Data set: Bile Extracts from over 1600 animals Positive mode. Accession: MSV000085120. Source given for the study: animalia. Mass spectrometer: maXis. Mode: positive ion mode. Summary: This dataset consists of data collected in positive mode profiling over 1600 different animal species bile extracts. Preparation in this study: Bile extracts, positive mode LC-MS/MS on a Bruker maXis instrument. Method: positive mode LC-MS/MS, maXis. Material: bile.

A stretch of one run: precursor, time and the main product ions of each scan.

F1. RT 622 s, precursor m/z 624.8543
"mz","Intensity"
"622.0313","100"
"226.9510","31"
"216.9197","26"
"540.0024","24"
"158.9633","23"
"218.9209","14"
"623.0435","13"
"622.9828","11"
"478.0048","7"
"455.9863","6"
"477.9802","5"
"294.9406","5"
"541.0195","5"
"200.9547","5"
"558.0183","5"
"291.9355","4"
"475.9945","4"
"352.8909","4"
"621.8040","4"
"395.9677","4"
"160.0345","4"
"331.9517","4"

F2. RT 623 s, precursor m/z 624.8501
"mz","Intensity"
"622.0295","100"
"226.9493","36"
"216.9219","27"
"540.0089","24"
"158.9661","17"
"623.0381","14"
"558.0257","12"
"218.9222","9"
"477.9849","9"
"200.9501","7"
"475.9908","7"
"351.9550","6"
"176.0663","5"
"160.0372","4"
"541.0358","4"
"163.0048","4"
"204.0640","4"
"477.9501","4"
"413.9709","3"
"455.9640","3"
"355.1379","3"
"540.9827","3"

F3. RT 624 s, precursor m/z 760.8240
"mz","Intensity"
"226.9508","100"
"216.9234","44"
"158.9612","22"
"200.9487","12"
"352.9036","12"
"218.9178","9"
"421.8815","8"
"227.9572","7"
"362.9085","7"
"391.2018","7"
"758.6187","6"
"362.9366","6"
"216.8512","6"
"284.9191","6"
"294.9495","6"
"354.0468","6"
"420.8814","5"
"294.9217","5"
"354.8991","5"
"430.9095","5"
"312.9994","5"
"353.8983","5"

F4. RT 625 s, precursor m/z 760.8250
"mz","Intensity"
"226.9484","100"
"216.9235","82"
"218.9179","26"
"362.9353","14"
"158.9696","12"
"352.8816","12"
"200.9496","12"
"362.9019","11"
"420.8592","11"
"216.8856","10"
"284.9127","9"
"430.9168","8"
"422.8774","8"
"218.8854","7"
"381.2166","7"
"158.9988","6"
"693.5222","6"
"354.8906","6"
"286.9832","6"
"294.9604","5"
"206.8915","5"
"135.0125","5"

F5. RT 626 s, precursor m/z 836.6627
"mz","Intensity"
"836.6593","100"
"226.9521","99"
"362.9266","30"
"430.9160","19"
"158.9650","15"
"294.9332","10"
"498.8899","3"

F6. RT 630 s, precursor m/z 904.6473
"mz","Intensity"
"226.9488","100"
"836.6602","99"
"837.6645","48"
"362.9185","37"
"430.9125","26"
"294.9362","18"
"158.9610","17"
"838.6553","16"
"498.9049","14"
"228.9547","7"
"837.5148","6"
"836.4589","5"
"226.8947","5"
"566.8941","5"
"227.9580","4"
"838.5828","4"
"422.0422","4"
"216.9231","4"
"352.8884","4"
"177.0152","4"
"634.8769","4"
"200.9508","3"

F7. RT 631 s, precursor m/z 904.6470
"mz","Intensity"
"226.9493","100"
"836.6543","95"
"837.6644","46"
"430.9121","43"
"362.9243","26"
"838.6741","18"
"294.9394","17"
"838.6362","15"
"158.9671","9"
"200.9513","8"
"837.5607","8"
"135.0011","6"
"498.9016","6"
"858.6464","6"
"839.6887","5"
"294.8954","5"
"902.6890","5"
"116.9826","4"
"227.9533","4"
"837.4855","4"
"336.9160","4"
"838.5038","4"

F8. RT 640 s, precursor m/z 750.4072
"mz","Intensity"
"709.3785","100"
"616.5598","43"
"710.3871","42"
"711.3869","37"
"226.9463","28"
"617.5655","21"
"216.9204","20"
"711.3055","15"
"270.9760","15"
"712.4052","12"
"709.2599","12"
"135.0044","11"
"747.5745","10"
"711.2410","9"
"616.4302","9"
"200.9526","9"
"709.2086","8"
"710.2604","7"
"748.6041","7"
"158.9632","6"
"712.2870","6"
"282.9003","5"

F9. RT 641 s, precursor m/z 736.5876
"mz","Intensity"
"668.5907","100"
"226.9488","96"
"669.5982","49"
"158.9631","39"
"668.5068","24"
"669.5364","15"
"669.4879","12"
"733.5601","11"
"734.5377","11"
"734.5917","11"
"135.0057","10"
"270.9874","10"
"227.9642","10"
"200.9497","9"
"670.5982","9"
"336.9140","8"
"331.2302","8"
"430.8984","8"
"430.8641","8"
"732.5685","7"
"245.1556","7"
"321.2261","6"

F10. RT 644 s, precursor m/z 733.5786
"mz","Intensity"
"733.5695","100"
"226.9507","61"
"351.2495","40"
"668.5981","28"
"669.5903","12"
"158.9640","10"
"731.5645","9"
"294.9408","8"
"331.2303","8"
"349.2379","7"
"200.9516","6"
"392.8432","5"
"669.5469","5"
"331.2031","4"
"216.9210","4"
"352.2542","4"
"186.9893","4"
"362.9241","4"
"405.3103","4"
"255.9714","3"
"210.0670","3"
"336.9203","3"

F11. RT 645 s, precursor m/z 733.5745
"mz","Intensity"
"733.5748","100"
"351.2480","30"
"226.9494","18"
"668.5827","9"
"352.2568","6"
"669.5964","6"
"158.9635","5"
"331.2262","3"
"362.9221","3"
"351.1749","3"
"731.5339","2"
"441.2874","2"
"430.9082","2"
"668.4416","2"
"349.2354","2"
"200.9481","2"
"352.2239","2"
"200.9123","2"
"294.9475","2"
"405.3214","2"
"319.2204","2"
"673.5145","2"

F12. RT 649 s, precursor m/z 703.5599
"mz","Intensity"
"703.5623","100"
"226.9510","94"
"701.5453","37"
"158.9631","27"
"319.2172","26"
"362.9250","11"
"320.2256","10"
"321.2392","10"
"405.3095","7"
"321.2090","7"
"701.4506","5"
"294.9392","5"
"227.9466","5"
"322.2399","4"
"430.9057","3"
"317.2146","3"

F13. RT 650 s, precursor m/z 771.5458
"mz","Intensity"
"226.9506","100"
"703.5612","74"
"704.5645","35"
"158.9609","20"
"362.9261","17"
"705.5708","15"
"294.9366","12"
"701.5370","7"
"702.5525","6"
"321.2290","6"
"703.4521","6"
"430.9035","6"
"362.8739","4"
"298.0176","3"
"227.9454","3"
"703.3460","3"
"706.5743","3"

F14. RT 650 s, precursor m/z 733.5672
"mz","Intensity"
"733.5698","100"
"226.9497","36"
"351.2468","31"
"331.2214","15"
"158.9648","13"
"668.6045","10"
"351.1951","10"
"362.9286","8"
"668.5522","7"
"352.2458","6"
"135.0009","6"
"731.5612","5"
"294.9348","5"
"301.2096","5"
"669.6094","5"
"349.2394","5"
"200.9431","4"
"256.9712","4"
"405.3283","4"
"391.9226","4"
"349.2124","4"
"566.8543","4"

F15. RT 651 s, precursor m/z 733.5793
"mz","Intensity"
"733.5712","100"
"226.9510","56"
"158.9630","30"
"351.2464","23"
"331.2228","14"
"200.9464","13"
"668.5898","12"
"362.9141","10"
"294.9337","8"
"352.2422","8"
"669.5615","8"
"442.3049","7"
"349.2364","7"
"325.2143","7"
"407.3431","6"
"351.1495","6"
"104.9963","6"
"731.6072","6"
"730.6234","5"
"336.9290","5"
"479.3505","5"
"332.2154","5"

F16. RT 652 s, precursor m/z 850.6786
"mz","Intensity"
"850.6774","100"
"226.9547","20"
"158.9522","8"
"200.9537","8"
"647.5331","7"
"580.9718","6"
"373.2288","5"

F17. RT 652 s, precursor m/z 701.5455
"mz","Intensity"
"701.5450","100"
"319.2218","30"
"226.9498","14"
"320.2228","4"
"158.9625","4"
"405.3142","3"
"321.2367","3"
"362.9207","2"
"423.3188","1"

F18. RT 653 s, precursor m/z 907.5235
"mz","Intensity"
"226.9501","100"
"158.9639","54"
"701.5422","23"
"703.5650","15"
"702.5471","14"
"362.9241","14"
"430.9155","11"
"227.9531","9"
"498.8959","5"
"701.4803","4"
"704.5518","4"
"430.8634","4"
"294.9341","4"
"701.4460","4"

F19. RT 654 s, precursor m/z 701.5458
"mz","Intensity"
"701.5452","100"
"319.2209","32"
"226.9521","11"
"320.2254","7"
"158.9633","3"
"405.3108","3"
"321.2312","2"
"362.9247","2"
"423.3233","1"
"294.9330","1"

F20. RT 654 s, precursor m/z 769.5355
"mz","Intensity"
"701.5472","100"
"703.5606","50"
"702.5482","48"
"226.9496","46"
"704.5618","16"
"319.2240","16"
"158.9609","9"
"294.9370","7"
"227.9519","6"
"705.5658","4"
"320.2274","4"
"702.4048","4"
"430.9018","4"
"362.9263","3"
"405.2966","3"

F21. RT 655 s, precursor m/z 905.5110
"mz","Intensity"
"226.9499","100"
"158.9624","48"
"701.5537","23"
"702.5475","14"
"362.9203","11"
"703.5513","10"
"430.9060","10"
"701.4572","6"
"362.8881","4"
"227.9528","4"
"566.8925","3"

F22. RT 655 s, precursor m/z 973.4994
"mz","Intensity"
"226.9505","100"
"701.5507","29"
"158.9632","22"
"702.5533","15"
"703.5550","12"
"362.9213","11"
"430.9127","10"
"294.9364","9"
"704.5647","6"
"498.9067","6"
"702.4976","5"
"294.9012","5"
"836.6791","4"
"836.6404","4"
"431.9023","4"
"566.8799","4"

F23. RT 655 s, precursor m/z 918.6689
"mz","Intensity"
"850.6708","100"
"851.6841","52"
"226.9510","32"
"852.6937","16"
"158.9645","13"
"135.0027","12"
"850.5133","9"
"593.4694","7"
"850.4417","7"
"851.5563","7"
"850.5611","7"
"362.9305","6"
"852.4833","6"
"243.9478","5"
"701.5515","5"
"508.9150","5"
"914.6882","5"
"853.6649","5"
"594.4256","5"

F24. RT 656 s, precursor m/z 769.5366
"mz","Intensity"
"701.5438","100"
"226.9520","77"
"702.5493","55"
"703.5549","35"
"319.2199","17"
"704.5676","13"
"702.4802","12"
"362.9221","9"
"158.9626","6"
"319.1786","6"
"294.9414","5"
"701.4004","5"
"703.4623","4"
"703.4362","4"
"430.8999","3"

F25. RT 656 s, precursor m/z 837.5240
"mz","Intensity"
"701.5527","100"
"226.9514","97"
"702.5543","44"
"703.5585","39"
"362.9219","22"
"430.9091","21"
"158.9622","15"
"701.4459","13"
"319.2224","12"
"704.5664","10"
"294.9368","9"
"270.9710","5"
"702.4207","5"
"705.5326","4"
"405.3059","3"
"298.0240","3"
"363.9092","3"
"363.9309","3"

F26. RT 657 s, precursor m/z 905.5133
"mz","Intensity"
"226.9503","100"
"701.5510","41"
"158.9622","37"
"362.9246","21"
"702.5406","20"
"430.9081","11"
"703.5738","8"
"226.9034","7"
"704.5722","5"
"566.9012","4"
"158.9262","4"
"498.9026","4"
"836.6798","4"
"836.5901","3"

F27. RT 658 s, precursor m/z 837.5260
"mz","Intensity"
"226.9501","100"
"701.5459","76"
"702.5472","33"
"703.5579","25"
"362.9240","21"
"430.9111","20"
"294.9365","14"
"158.9650","12"
"704.5738","10"
"319.2225","8"
"319.2041","7"
"703.4443","6"
"227.9539","3"

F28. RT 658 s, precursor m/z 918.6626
"mz","Intensity"
"850.6749","100"
"851.6904","48"
"226.9528","38"
"852.6727","20"
"850.5140","11"
"701.5442","8"
"158.9606","7"
"200.9470","5"
"430.8950","5"
"216.9220","5"
"851.4175","4"
"270.9800","4"
"853.6774","4"
"713.5222","4"
"850.4154","4"
"312.0424","4"
"872.5861","4"
"466.3037","4"
"226.9079","4"
"362.9532","3"
"456.9450","3"
"593.4576","3"

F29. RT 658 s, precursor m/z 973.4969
"mz","Intensity"
"226.9476","100"
"701.5464","30"
"294.9402","19"
"158.9632","17"
"430.9102","15"
"362.9128","12"
"703.5604","11"
"498.9116","9"
"702.5306","9"
"701.4801","6"
"702.4866","4"
"227.9594","4"
"850.6369","4"
"704.5431","3"
"836.6595","3"
"158.9361","3"
"337.0783","3"

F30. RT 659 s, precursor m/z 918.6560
"mz","Intensity"
"850.6754","100"
"851.6836","57"
"226.9527","27"
"852.6719","20"
"853.6863","7"
"872.6299","6"
"158.9549","6"
"430.9153","5"
"594.4586","5"
"294.9207","5"
"506.3106","5"
"853.6419","5"
"227.9489","4"
"593.4459","4"
"701.5486","4"
"702.5702","4"
"200.9527","4"
"156.9964","3"
"851.4706","3"

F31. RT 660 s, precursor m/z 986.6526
"mz","Intensity"
"850.6738","100"
"851.6880","59"
"226.9490","31"
"852.6816","29"
"430.9084","11"
"851.5783","10"
"850.5444","9"
"158.9739","7"
"362.9229","6"
"701.5585","6"
"662.6044","6"
"200.9514","6"
"853.6649","6"
"312.0119","6"
"294.9398","5"
"339.2396","5"
"614.8114","5"
"213.0029","5"
"255.9817","5"
"162.0467","5"
"279.1724","4"
"218.9199","4"

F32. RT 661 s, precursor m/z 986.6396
"mz","Intensity"
"850.6773","100"
"851.6816","63"
"226.9528","43"
"852.6714","24"
"851.5837","16"
"362.9246","15"
"850.5251","9"
"294.9266","8"
"984.7268","7"
"652.9923","7"
"852.6110","7"
"216.9202","6"
"719.8241","6"
"851.4462","5"
"216.8358","5"
"203.0306","5"

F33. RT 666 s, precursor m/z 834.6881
"mz","Intensity"
"226.9504","100"
"834.6778","36"
"362.9289","32"
"158.9662","21"
"226.9161","18"
"430.9086","14"
"294.9237","9"
"227.9510","9"
"701.5344","8"
"134.9969","7"
"702.5696","6"
"226.8876","5"
"319.2264","5"
"703.5319","5"
"285.0098","4"
"179.1006","4"
"200.9450","4"
"702.5275","4"
"832.6285","4"
"176.0650","4"
"474.9484","4"
"254.1037","4"

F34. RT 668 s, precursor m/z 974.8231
"mz","Intensity"
"226.9500","100"
"362.9265","38"
"430.9130","26"
"158.9625","18"
"498.9056","16"
"294.9439","8"
"566.8846","8"
"294.9157","7"
"701.5556","6"
"836.6507","5"
"431.9110","5"
"499.9234","4"
"135.0030","4"
"704.5526","4"
"226.9016","3"
"363.9179","3"
"703.5528","3"
"634.8526","3"
"404.9064","3"
"232.0507","3"

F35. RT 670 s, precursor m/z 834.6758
"mz","Intensity"
"226.9515","100"
"834.6857","18"
"362.9178","17"
"158.9612","16"
"430.9061","12"
"701.5643","9"
"294.9379","9"
"701.5142","7"
"270.9802","6"
"498.9029","5"
"430.8704","4"
"765.1718","4"
"702.5547","4"
"566.8850","4"
"763.1917","4"
"237.1020","3"
"200.9516","3"

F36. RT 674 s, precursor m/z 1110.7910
"mz","Intensity"
"226.9491","100"
"430.9103","64"
"362.9265","40"
"498.9029","32"
"294.9425","25"
"566.8937","21"
"566.8677","18"
"634.8881","16"
"431.9154","15"
"703.5694","12"
"770.8414","10"
"430.8484","10"
"702.8499","8"
"158.9505","8"
"432.9151","7"
"838.7725","6"
"636.8995","6"
"499.8950","5"
"567.9066","5"
"200.9466","5"
"770.7444","5"
"362.7874","5"

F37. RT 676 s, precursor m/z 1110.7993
"mz","Intensity"
"226.9505","100"
"430.9129","77"
"362.9206","58"
"498.8985","37"
"566.8885","31"
"634.8864","22"
"294.9378","17"
"226.9066","14"
"702.8864","14"
"158.9634","13"
"634.8419","11"
"703.5598","11"
"498.8278","8"
"850.6636","8"
"270.9764","8"
"498.7876","7"
"227.9542","7"
"228.9521","7"
"362.8516","7"
"770.8494","7"
"499.8747","6"
"814.8854","6"

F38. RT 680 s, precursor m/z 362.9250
"mz","Intensity"
"158.9629","100"
"226.9475","16"
"361.1272","10"
"161.0175","7"
"361.3371","6"
"361.2349","5"
"158.9044","5"

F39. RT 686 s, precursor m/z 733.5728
"mz","Intensity"
"226.9495","100"
"365.2250","77"
"158.9629","43"
"733.5626","35"
"367.2377","30"
"366.2332","14"
"670.6118","9"
"226.8763","8"
"731.5666","8"
"120.0024","8"
"176.0517","8"
"430.9037","7"
"319.2185","7"
"256.9604","6"
"258.9485","6"
"203.1867","6"
"731.4677","6"
"195.0964","6"
"310.9350","6"
"324.9133","6"
"351.2109","6"
"286.9123","5"

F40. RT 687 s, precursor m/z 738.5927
"mz","Intensity"
"670.6089","100"
"671.6113","39"
"367.2423","29"
"226.9488","25"
"735.5698","20"
"736.5920","16"
"671.5482","13"
"158.9619","10"
"368.2395","10"
"671.4769","8"
"672.6128","7"
"673.6189","6"
"365.2266","5"
"736.5311","5"
"226.8518","4"
"368.2031","3"
"243.9353","3"
"734.5114","3"
"294.9327","3"
"287.9682","3"

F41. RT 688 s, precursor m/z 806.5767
"mz","Intensity"
"670.6106","100"
"226.9506","42"
"671.6124","41"
"671.5597","24"
"736.5941","16"
"672.6135","13"
"367.2421","11"
"735.5720","11"
"674.5652","11"
"674.6157","8"
"736.5080","7"
"673.6266","6"
"294.9421","6"
"367.1845","6"
"158.9667","6"
"158.9466","5"
"670.4363","5"
"333.8092","5"
"270.9769","4"
"226.8814","4"
"145.0992","4"
"205.0855","4"

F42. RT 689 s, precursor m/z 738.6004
"mz","Intensity"
"670.6083","100"
"671.6150","55"
"367.2445","28"
"735.5859","19"
"672.6121","16"
"736.5976","15"
"226.9534","10"
"670.4943","7"
"368.2498","6"
"674.6141","6"
"158.9688","6"
"226.9212","4"
"671.4545","4"

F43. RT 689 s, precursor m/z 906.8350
"mz","Intensity"
"226.9513","100"
"362.9257","53"
"430.8951","29"
"430.9213","22"
"294.9384","17"
"158.9607","16"
"498.9073","14"
"670.6047","11"
"362.8831","10"
"226.8951","7"
"566.8887","6"
"362.8533","5"
"364.9172","5"
"431.9038","4"
"432.9023","4"
"904.7447","4"
"227.9562","4"
"228.9537","4"
"671.6110","3"
"566.7933","3"
"294.8699","3"
"834.5358","3"

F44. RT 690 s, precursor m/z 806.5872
"mz","Intensity"
"670.6107","100"
"671.6138","35"
"226.9454","16"
"735.5739","12"
"367.2500","10"
"672.6212","9"
"736.5860","9"
"674.6037","8"
"670.4606","4"

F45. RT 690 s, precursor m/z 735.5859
"mz","Intensity"
"670.6070","100"
"735.5903","60"
"367.2426","60"
"671.6121","31"
"226.9490","28"
"368.2454","16"
"365.2246","14"
"670.5038","13"
"733.5612","10"
"670.4490","6"
"351.2279","6"
"366.2337","5"
"158.9595","5"
"671.4965","5"
"369.2456","4"
"733.4777","4"
"349.2227","3"
"196.1166","3"

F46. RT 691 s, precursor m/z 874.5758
"mz","Intensity"
"226.9513","100"
"158.9627","89"
"670.6248","21"
"671.6088","12"
"367.2358","10"
"736.5650","9"
"670.5808","9"
"362.9258","8"
"227.9618","7"
"672.6150","7"
"735.5770","7"
"736.4946","5"
"736.4533","5"
"737.5791","5"
"159.9657","5"
"302.9766","4"
"430.9063","4"
"491.2459","3"
"491.2747","3"
"181.0527","3"
"395.0497","3"

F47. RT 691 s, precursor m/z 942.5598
"mz","Intensity"
"226.9509","100"
"158.9641","25"
"670.6116","11"
"294.9381","7"
"671.6187","5"

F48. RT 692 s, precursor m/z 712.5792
"mz","Intensity"
"644.5912","100"
"645.5884","56"
"645.5226","11"
"226.9502","10"
"646.6118","9"
"644.4987","7"
"646.5683","6"
"645.4739","4"
"168.0071","4"
"176.0591","4"
"234.0271","4"
"376.3229","4"
"200.9423","4"
"461.0380","3"

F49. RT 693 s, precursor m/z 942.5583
"mz","Intensity"
"226.9495","100"
"158.9624","26"
"670.6063","12"
"671.6100","8"
"294.9413","6"
"362.9182","5"
"294.8981","4"
"200.9578","3"
"228.9641","3"
"430.9197","3"

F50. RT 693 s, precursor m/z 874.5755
"mz","Intensity"
"226.9520","100"
"158.9629","94"
"670.6040","23"
"671.6159","21"
"735.5935","11"
"737.6083","8"
"736.6037","8"
"367.2359","7"
"226.9051","6"
"871.7315","6"
"491.2829","5"
"735.4998","5"
"671.5641","5"
"202.0407","5"
"466.3260","5"
"674.5933","5"
"670.9875","4"
"463.9213","4"

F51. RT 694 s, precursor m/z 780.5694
"mz","Intensity"
"644.5943","100"
"645.5928","57"
"646.6008","17"
"226.9526","10"
"200.9554","8"
"644.4455","7"
"439.0175","5"
"372.8807","4"
"646.5116","4"
"510.9301","4"
"524.3575","4"
"302.0120","3"
"367.9329","3"

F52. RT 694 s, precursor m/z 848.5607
"mz","Intensity"
"158.9639","100"
"226.9503","89"
"644.5908","24"
"645.6028","18"
"644.5432","16"
"200.9548","8"
"528.1648","7"
"430.9210","6"
"294.9539","5"
"134.0166","5"
"365.2646","5"
"176.9704","5"
"276.9511","5"

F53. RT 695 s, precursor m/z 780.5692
"mz","Intensity"
"644.5882","100"
"645.5906","44"
"226.9529","11"
"644.4632","7"
"226.9339","6"
"646.5648","6"
"646.6068","5"
"645.4286","5"

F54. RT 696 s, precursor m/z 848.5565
"mz","Intensity"
"226.9525","100"
"158.9630","95"
"644.5923","26"
"645.5896","16"
"644.5249","13"
"176.0649","7"
"336.9292","6"
"418.3260","6"
"159.9539","6"
"646.5292","6"
"203.0326","5"
"322.9671","5"
"484.3318","5"

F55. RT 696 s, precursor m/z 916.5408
"mz","Intensity"
"226.9499","100"
"158.9630","23"
"644.5842","11"
"227.9549","7"
"294.9291","6"
"362.9255","4"
"645.5963","3"
"161.0202","3"
"850.6064","3"

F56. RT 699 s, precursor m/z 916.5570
"mz","Intensity"
"226.9496","100"
"158.9612","33"
"294.9366","11"
"644.5728","10"
"850.7012","9"
"703.5555","5"
"645.3229","4"
"645.6163","4"
"320.2211","4"
"393.2261","4"
"317.2569","3"
"641.0620","3"
"243.9292","3"
"644.5033","3"
"851.6732","3"
"420.8766","3"
"511.0988","3"

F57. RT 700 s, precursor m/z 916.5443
"mz","Intensity"
"226.9479","100"
"158.9630","32"
"294.9330","10"
"362.9031","10"
"644.5714","9"
"227.9522","7"
"200.9466","7"
"319.2237","7"
"850.6934","6"
"285.0730","5"
"547.0212","5"
"851.6997","5"
"302.9195","5"
"701.2742","5"
"298.0242","5"
"580.4095","5"
"422.2301","5"
"645.6180","5"

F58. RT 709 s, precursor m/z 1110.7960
"mz","Intensity"
"430.9175","100"
"226.9495","100"
"362.9264","42"
"566.8972","35"
"634.8741","25"
"498.8960","24"
"702.8817","19"
"294.9364","14"
"702.8312","11"
"838.8315","11"
"158.9587","10"
"499.9080","10"
"770.8494","9"
"668.9071","8"
"362.8757","7"
"227.9651","6"
"326.9045","6"
"499.8577","6"
"500.9115","6"
"311.9995","5"
"487.0158","5"
"838.7128","5"

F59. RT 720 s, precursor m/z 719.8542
"mz","Intensity"
"226.9513","100"
"158.9626","35"
"243.9406","28"
"312.0394","15"
"294.9346","13"
"244.9729","13"
"176.0687","12"
"226.9031","9"
"242.9391","8"
"258.9826","7"
"447.9041","7"
"228.9528","7"
"717.6180","7"
"362.9322","6"
"135.0056","6"
"178.9017","6"
"177.0535","6"
"379.2530","6"
"177.0122","5"
"175.9476","5"
"717.5381","5"
"161.1324","5"

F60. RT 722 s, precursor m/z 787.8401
"mz","Intensity"
"226.9520","100"
"243.9327","30"
"158.9644","30"
"311.0181","13"
"311.9301","7"
"430.9060","7"
"175.0329","7"
"520.2767","7"
"362.9257","6"
"294.9173","6"
"447.8957","6"
"221.0380","6"
"222.9637","6"
"312.9518","6"
"95.0803","5"
"227.9508","5"
"702.8721","5"
"310.9349","5"
"379.8808","5"
"270.9659","5"
"424.2068","5"
"242.9352","5"

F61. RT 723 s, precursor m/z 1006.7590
"mz","Intensity"
"226.9524","100"
"430.9151","35"
"362.9270","33"
"498.9121","16"
"158.9642","15"
"294.9494","14"
"226.9067","13"
"270.9529","12"
"200.9546","12"
"634.8726","9"
"243.9471","9"
"135.0086","9"
"270.9764","8"
"312.0214","8"
"530.8771","7"
"336.9281","7"
"366.0237","7"
"430.8246","6"
"566.8842","6"
"310.8437","6"
"258.9565","6"
"690.5699","6"

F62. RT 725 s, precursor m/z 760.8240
"mz","Intensity"
"226.9516","100"
"216.9244","48"
"158.9633","21"
"690.6021","12"
"218.9165","12"
"690.6323","11"
"352.8890","11"
"691.6282","9"
"354.9000","9"
"270.9702","9"
"336.9243","9"
"200.9496","9"
"227.9515","8"
"689.6243","6"
"691.5787","6"
"298.0258","5"
"353.9135","5"
"294.9410","5"
"150.9319","5"
"488.8629","4"
"420.8721","4"
"356.9731","4"

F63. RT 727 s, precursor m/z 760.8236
"mz","Intensity"
"226.9505","100"
"200.9519","35"
"216.9164","28"
"352.8963","21"
"158.9590","20"
"218.9141","16"
"294.9432","11"
"420.8882","11"
"336.9233","11"
"690.6169","9"
"184.0727","8"
"226.8727","8"
"691.6042","7"
"286.9082","7"
"270.9732","7"
"158.9218","6"
"200.9260","6"
"243.9399","5"
"366.3478","5"
"690.6773","5"
"404.8855","5"
"420.8201","5"
